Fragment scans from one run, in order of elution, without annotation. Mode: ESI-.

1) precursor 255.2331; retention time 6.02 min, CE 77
<peaks>
132.002   23
255.233   999
</peaks>

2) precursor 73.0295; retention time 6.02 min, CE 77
<peaks>
52.357   51
73.030   999
</peaks>

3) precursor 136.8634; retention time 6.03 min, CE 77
<peaks>
68.979   39
93.034   64
136.863   999
</peaks>

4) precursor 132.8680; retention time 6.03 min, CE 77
<peaks>
51.052   16
57.035   24
71.014   29
89.024   24
102.874   18
132.868   999
</peaks>

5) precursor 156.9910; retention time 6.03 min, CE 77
<peaks>
55.430   50
57.873   44
59.014   999
112.923   47
</peaks>

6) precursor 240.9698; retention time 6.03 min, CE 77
<peaks>
59.014   999
85.900   89
90.955   68
102.848   74
</peaks>

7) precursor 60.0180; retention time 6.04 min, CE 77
<peaks>
59.014   5
60.017   999
</peaks>

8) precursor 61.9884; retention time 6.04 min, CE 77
<peaks>
45.994   62
61.988   999
</peaks>

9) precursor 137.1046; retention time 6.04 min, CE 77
<peaks>
92.127   8
93.034   14
137.105   999
</peaks>

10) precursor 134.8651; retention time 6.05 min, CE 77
<peaks>
41.096   20
52.582   19
53.053   18
55.699   17
67.267   19
134.866   999
</peaks>

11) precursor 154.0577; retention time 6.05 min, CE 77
<peaks>
48.000   999
154.058   50
</peaks>

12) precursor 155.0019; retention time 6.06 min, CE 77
<peaks>
45.747   970
80.443   988
88.775   999
</peaks>

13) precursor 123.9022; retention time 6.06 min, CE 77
<peaks>
53.754   77
66.269   80
85.420   78
110.313   74
123.902   999
</peaks>

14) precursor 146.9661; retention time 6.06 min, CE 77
<peaks>
49.289   40
61.120   35
61.988   999
71.050   120
75.679   36
115.611   38
127.502   37
</peaks>

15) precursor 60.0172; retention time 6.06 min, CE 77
<peaks>
60.017   999
</peaks>

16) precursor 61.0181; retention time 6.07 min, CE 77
<peaks>
61.018   999
</peaks>

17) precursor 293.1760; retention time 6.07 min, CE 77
<peaks>
71.014   40
192.116   94
220.148   651
221.155   999
236.105   617
239.784   60
</peaks>

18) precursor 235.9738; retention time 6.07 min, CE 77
<peaks>
52.038   52
53.982   52
59.014   999
154.058   69
161.871   51
192.117   71
</peaks>

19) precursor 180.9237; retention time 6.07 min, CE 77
<peaks>
41.952   152
43.910   152
60.039   177
80.917   241
83.025   999
92.091   133
112.924   184
</peaks>

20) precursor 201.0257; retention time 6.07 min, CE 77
<peaks>
59.014   999
157.036   64
201.026   89
</peaks>

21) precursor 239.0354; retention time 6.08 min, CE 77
<peaks>
51.645   91
52.336   70
59.014   77
61.988   999
73.303   69
109.879   72
124.526   73
130.323   80
135.619   66
</peaks>

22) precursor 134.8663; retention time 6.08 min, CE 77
<peaks>
85.052   29
108.061   23
111.045   25
134.866   999
</peaks>

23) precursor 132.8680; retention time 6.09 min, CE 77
<peaks>
41.542   20
46.232   20
47.173   22
57.035   31
75.192   23
84.652   22
109.694   21
132.868   999
</peaks>

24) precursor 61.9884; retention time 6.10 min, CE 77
<peaks>
45.994   74
61.988   999
</peaks>

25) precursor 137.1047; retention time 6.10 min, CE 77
<peaks>
76.076   10
93.035   44
109.110   10
137.105   999
</peaks>

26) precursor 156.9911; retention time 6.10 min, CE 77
<peaks>
45.045   58
59.014   999
65.729   59
126.618   57
145.469   49
</peaks>

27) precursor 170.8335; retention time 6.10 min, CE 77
<peaks>
61.332   84
69.008   73
170.834   999
</peaks>

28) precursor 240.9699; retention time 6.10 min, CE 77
<peaks>
59.014   999
59.800   89
167.301   96
183.054   90
</peaks>

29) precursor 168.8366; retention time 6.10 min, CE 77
<peaks>
40.910   102
49.765   109
63.495   117
108.005   118
123.798   100
160.678   96
168.837   999
</peaks>

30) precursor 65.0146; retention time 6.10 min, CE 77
<peaks>
55.520   68
65.015   999
</peaks>

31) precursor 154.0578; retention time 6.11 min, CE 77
<peaks>
48.000   999
</peaks>

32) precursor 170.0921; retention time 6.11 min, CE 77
<peaks>
72.009   420
117.022   102
141.117   107
153.066   999
170.092   574
</peaks>

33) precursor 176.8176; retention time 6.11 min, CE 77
<peaks>
78.919   605
141.670   93
176.817   999
</peaks>

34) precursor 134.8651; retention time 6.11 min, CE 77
<peaks>
58.567   57
67.519   44
82.484   45
94.138   43
96.335   43
100.657   40
112.653   44
134.866   999
</peaks>

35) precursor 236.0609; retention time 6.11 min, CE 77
<peaks>
54.810   57
59.014   999
65.527   57
84.765   76
137.752   59
154.059   202
230.585   64
</peaks>

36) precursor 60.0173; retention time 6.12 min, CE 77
<peaks>
60.017   999
</peaks>

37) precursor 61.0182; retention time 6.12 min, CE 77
<peaks>
61.018   999
</peaks>

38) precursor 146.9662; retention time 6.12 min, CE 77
<peaks>
45.993   38
61.988   999
</peaks>

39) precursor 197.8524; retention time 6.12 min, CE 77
<peaks>
55.880   42
55.916   31
61.988   999
92.014   47
116.290   35
</peaks>

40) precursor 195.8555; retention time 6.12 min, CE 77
<peaks>
45.993   65
61.988   999
107.940   39
</peaks>

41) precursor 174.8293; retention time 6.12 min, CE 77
<peaks>
51.091   128
55.648   134
59.014   127
68.652   125
88.538   135
94.303   150
154.239   117
174.829   999
</peaks>

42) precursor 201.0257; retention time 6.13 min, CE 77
<peaks>
59.014   999
157.036   76
201.026   97
</peaks>

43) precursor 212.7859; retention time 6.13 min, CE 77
<peaks>
78.919   999
212.786   282
</peaks>

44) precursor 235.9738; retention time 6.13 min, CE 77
<peaks>
59.014   999
146.001   54
154.058   250
210.801   52
</peaks>

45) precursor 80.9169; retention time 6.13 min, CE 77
<peaks>
41.788   28
42.268   37
45.846   31
66.655   28
80.917   999
</peaks>

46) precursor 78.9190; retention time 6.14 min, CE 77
<peaks>
45.778   23
48.944   23
73.467   24
78.919   999
</peaks>

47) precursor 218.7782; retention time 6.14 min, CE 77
<peaks>
78.919   339
80.917   999
218.779   335
</peaks>

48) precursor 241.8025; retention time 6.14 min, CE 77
<peaks>
54.984   34
61.065   30
61.988   999
69.025   35
</peaks>

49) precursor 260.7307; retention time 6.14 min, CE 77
<peaks>
50.798   51
78.919   632
80.917   999
101.369   45
117.183   45
260.731   505
</peaks>

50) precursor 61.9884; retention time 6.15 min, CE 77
<peaks>
45.994   69
61.988   999
</peaks>

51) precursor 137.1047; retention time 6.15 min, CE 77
<peaks>
93.035   19
137.105   999
</peaks>

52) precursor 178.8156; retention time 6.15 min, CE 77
<peaks>
78.919   202
80.917   215
178.815   999
</peaks>

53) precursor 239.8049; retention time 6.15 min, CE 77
<peaks>
50.593   51
52.611   58
53.264   48
61.988   999
66.384   46
100.929   57
153.522   53
223.624   48
239.805   62
</peaks>

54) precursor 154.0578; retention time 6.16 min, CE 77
<peaks>
48.000   999
154.058   48
</peaks>

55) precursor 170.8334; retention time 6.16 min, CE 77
<peaks>
46.369   37
47.666   41
48.018   38
73.045   32
110.590   41
170.834   999
</peaks>

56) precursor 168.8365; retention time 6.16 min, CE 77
<peaks>
42.108   50
67.180   54
81.956   51
137.230   48
168.837   999
</peaks>

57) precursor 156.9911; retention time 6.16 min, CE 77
<peaks>
42.588   59
56.710   58
58.352   64
58.556   72
59.014   999
59.653   66
59.913   70
</peaks>

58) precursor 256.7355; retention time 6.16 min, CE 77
<peaks>
61.047   51
65.948   58
78.919   999
256.736   308
</peaks>

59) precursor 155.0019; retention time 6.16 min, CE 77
<peaks>
43.621   848
48.999   979
49.675   980
53.242   876
59.812   939
77.090   999
117.794   889
131.325   881
137.360   988
</peaks>

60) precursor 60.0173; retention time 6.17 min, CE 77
<peaks>
60.017   999
</peaks>

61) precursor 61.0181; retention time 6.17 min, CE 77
<peaks>
61.018   999
</peaks>

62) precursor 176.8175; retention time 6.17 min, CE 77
<peaks>
48.603   61
64.624   65
67.293   67
78.919   583
161.302   79
176.817   999
</peaks>

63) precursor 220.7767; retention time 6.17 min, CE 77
<peaks>
59.014   62
78.919   390
80.917   999
172.954   51
</peaks>

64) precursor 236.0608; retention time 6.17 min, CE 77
<peaks>
51.527   60
55.722   63
57.476   77
59.014   999
86.375   61
126.458   65
154.057   407
</peaks>

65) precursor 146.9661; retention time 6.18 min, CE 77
<peaks>
45.994   34
61.988   999
</peaks>

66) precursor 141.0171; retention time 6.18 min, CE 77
<peaks>
59.014   999
</peaks>

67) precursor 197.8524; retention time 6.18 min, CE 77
<peaks>
45.993   37
47.615   32
50.377   36
61.179   33
61.988   999
119.987   30
</peaks>

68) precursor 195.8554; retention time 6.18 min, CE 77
<peaks>
48.541   31
61.988   999
66.855   34
160.338   34
166.073   35
</peaks>

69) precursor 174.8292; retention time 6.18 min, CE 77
<peaks>
45.073   112
59.014   114
66.031   86
174.829   999
</peaks>

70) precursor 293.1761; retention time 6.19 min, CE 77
<peaks>
71.014   88
84.018   51
88.877   60
192.117   59
220.147   487
221.155   999
221.180   42
236.106   691
</peaks>

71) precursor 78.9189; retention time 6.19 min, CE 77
<peaks>
40.482   29
50.711   28
56.078   30
56.381   27
78.919   999
</peaks>

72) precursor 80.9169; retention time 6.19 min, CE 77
<peaks>
46.631   24
47.427   25
48.828   25
50.510   26
53.703   28
54.467   26
65.947   24
80.917   999
</peaks>

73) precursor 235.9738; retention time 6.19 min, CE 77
<peaks>
59.014   999
59.988   67
154.058   365
177.969   61
</peaks>

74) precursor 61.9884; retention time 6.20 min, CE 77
<peaks>
45.994   57
61.988   999
</peaks>

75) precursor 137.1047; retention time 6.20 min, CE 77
<peaks>
94.981   18
137.105   999
</peaks>

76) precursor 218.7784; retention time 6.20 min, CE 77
<peaks>
59.014   31
78.919   373
80.917   999
217.248   31
218.778   387
</peaks>

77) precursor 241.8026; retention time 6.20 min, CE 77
<peaks>
61.988   999
95.106   43
155.112   47
192.955   47
</peaks>

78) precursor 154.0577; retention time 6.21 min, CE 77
<peaks>
48.000   999
154.058   44
</peaks>

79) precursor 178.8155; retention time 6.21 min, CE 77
<peaks>
53.960   41
78.919   221
80.917   286
178.815   999
</peaks>

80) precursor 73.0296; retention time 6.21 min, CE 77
<peaks>
67.390   54
73.030   999
</peaks>

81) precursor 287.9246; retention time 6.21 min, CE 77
<peaks>
58.914   130
61.989   172
79.975   108
113.993   139
143.873   128
154.058   396
251.948   999
287.923   154
</peaks>

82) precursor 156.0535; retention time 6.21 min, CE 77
<peaks>
48.000   87
49.995   999
70.964   37
95.973   38
156.054   41
</peaks>

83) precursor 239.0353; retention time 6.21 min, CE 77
<peaks>
61.988   999
108.848   40
139.898   37
148.033   43
</peaks>

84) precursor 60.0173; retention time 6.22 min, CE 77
<peaks>
60.017   999
</peaks>

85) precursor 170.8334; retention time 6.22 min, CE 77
<peaks>
46.612   23
50.329   24
53.858   24
109.839   25
149.500   26
170.834   999
</peaks>

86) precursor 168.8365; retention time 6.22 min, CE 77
<peaks>
41.952   27
74.926   28
84.791   28
150.677   31
168.837   999
</peaks>

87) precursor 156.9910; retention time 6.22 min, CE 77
<peaks>
51.558   56
59.014   999
95.748   65
100.485   47
105.831   59
147.972   53
</peaks>

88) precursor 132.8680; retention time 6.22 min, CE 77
<peaks>
48.914   26
52.057   24
132.868   999
</peaks>

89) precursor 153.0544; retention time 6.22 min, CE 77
<peaks>
46.996   141
48.000   999
51.990   32
76.902   37
</peaks>

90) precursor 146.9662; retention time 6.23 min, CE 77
<peaks>
45.993   36
61.988   999
</peaks>

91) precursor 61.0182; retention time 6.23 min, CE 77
<peaks>
61.018   999
</peaks>

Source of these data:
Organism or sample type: Escherichia coli
Acquired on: Thermo Orbitrap Exploris 240
Sample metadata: strain: clinical isolate; time: 2 h; dose: 4x MIC; material: bacterial cell pellet
Title: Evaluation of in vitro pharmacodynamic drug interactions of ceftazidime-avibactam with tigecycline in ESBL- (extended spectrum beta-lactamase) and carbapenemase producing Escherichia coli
